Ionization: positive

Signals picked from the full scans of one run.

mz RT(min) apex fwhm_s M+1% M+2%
336.320 13.82 2.2e1 4 - -
101.068 13.82 1.7e1 3 - -
117.963 13.82 1.3e1 6 - -
790.564 13.83 1.4e1 3 - -
457.247 13.83 5.1e0 5 - -
258.908 13.84 1.1e1 5 - -
153.964 13.84 7.1e0 4 - -
101.964 13.84 6.1e0 4 - -
141.975 13.85 4.6e1 7 - -
137.957 13.85 9.1e0 4 - -
142.990 13.86 1.8e1 10 - -
101.506 13.86 1.2e1 6 - -
101.006 13.86 1.1e1 6 - -
186.979 13.87 3.5e1 4 - -
125.969 13.87 8.9e0 5 - -
385.292 13.89 1.4e1 4 - -
138.971 13.89 1.3e1 2 - -
124.963 13.89 6.1e0 7 - -
584.482 13.89 5.1e0 4 - -
101.968 13.89 5.1e0 4 - -
144.977 13.91 1.0e1 5 - -
183.959 13.91 7.1e0 5 - -
113.518 13.91 6.1e0 6 - -
319.288 13.91 6.1e0 2 - -
101.071 13.92 2.2e1 15 - -
258.905 13.92 1.1e1 8 - -
112.965 13.94 1.0e1 5 - -
550.429 13.94 6.1e0 6 - -
158.961 13.94 1.8e1 4 - -
435.254 13.94 9.1e0 4 - -
663.457 13.94 8.3e0 6 - -
149.024 13.94 8.1e0 3 - -
622.635 13.94 5.1e0 4 - -
178.988 13.95 9.1e0 3 - -
417.231 13.96 1.4e1 4 - -
101.012 13.96 1.1e1 6 - -
137.965 13.96 1.1e1 9 - -
424.374 13.96 9.1e0 6 - -
337.272 13.97 1.4e1 6 - -
182.187 13.97 1.0e1 3 - -
156.990 13.98 1.3e1 6 - -
380.341 13.98 1.0e1 5 - -
109.522 13.98 5.1e0 6 - -
186.977 13.99 3.7e1 23 - -
182.960 13.99 3.5e1 3 - -
284.911 13.99 2.3e1 4 - -
571.449 14.00 7.1e0 5 - -
117.958 14.01 1.6e1 11 - -
158.965 14.01 1.4e1 4 - -
144.985 14.02 1.8e1 4 - -
100.012 14.03 2.3e1 8 - -
578.537 14.03 7.1e0 4 - -
715.190 14.03 5.1e0 6 - -
243.886 14.05 4.6e1 25 - -
101.009 14.05 1.1e1 18 - -
114.019 14.05 1.0e1 2 - -
223.987 14.06 2.8e1 2 - -
101.966 14.06 1.6e1 3 - -
284.907 14.07 2.2e1 3 - -
142.994 14.10 1.8e1 5 - -
140.996 14.11 4.9e1 14 - -
313.905 14.11 1.2e1 6 - -
590.558 14.11 1.1e1 4 - -
394.353 14.11 1.0e1 5 - -
818.588 14.11 9.1e0 4 - -
128.950 14.11 8.1e0 5 - -
337.277 14.11 2.5e1 7 24 -
746.556 14.11 1.4e1 7 - -
291.893 14.11 9.1e0 4 - -
115.966 14.12 3.2e1 16 - -
165.991 14.12 1.9e1 10 - -
114.015 14.12 1.5e1 5 - -
182.189 14.12 1.0e1 9 - -
117.967 14.12 9.1e0 4 - -
101.074 14.13 2.3e1 9 - -
110.017 14.13 1.8e1 12 - -
510.435 14.13 8.4e0 4 - -
702.543 14.14 1.0e1 4 - -
774.561 14.14 7.5e0 6 - -
113.963 14.15 1.5e1 11 - -
482.402 14.15 9.1e0 7 - -
113.125 14.15 7.1e0 5 - -
413.283 14.15 6.1e0 4 - -
138.975 14.16 8.1e0 3 - -
142.991 14.16 2.2e1 13 - -
452.404 14.16 1.4e1 3 - -
102.129 14.16 1.0e1 10 - -
639.162 14.17 1.0e1 4 - -
380.331 14.17 8.8e0 7 - -
244.892 14.17 8.1e0 3 - -
335.147 14.18 2.8e1 4 - -
160.981 14.18 6.1e0 4 - -
511.457 14.18 5.1e0 4 - -
115.963 14.19 2.8e1 9 - -
113.015 14.20 4.0e1 26 - -
286.906 14.20 1.9e1 5 - -
399.327 14.20 1.0e1 3 - -
480.425 14.20 7.1e0 5 - -
145.957 14.21 2.7e1 15 - -
100.010 14.21 1.7e1 11 - -
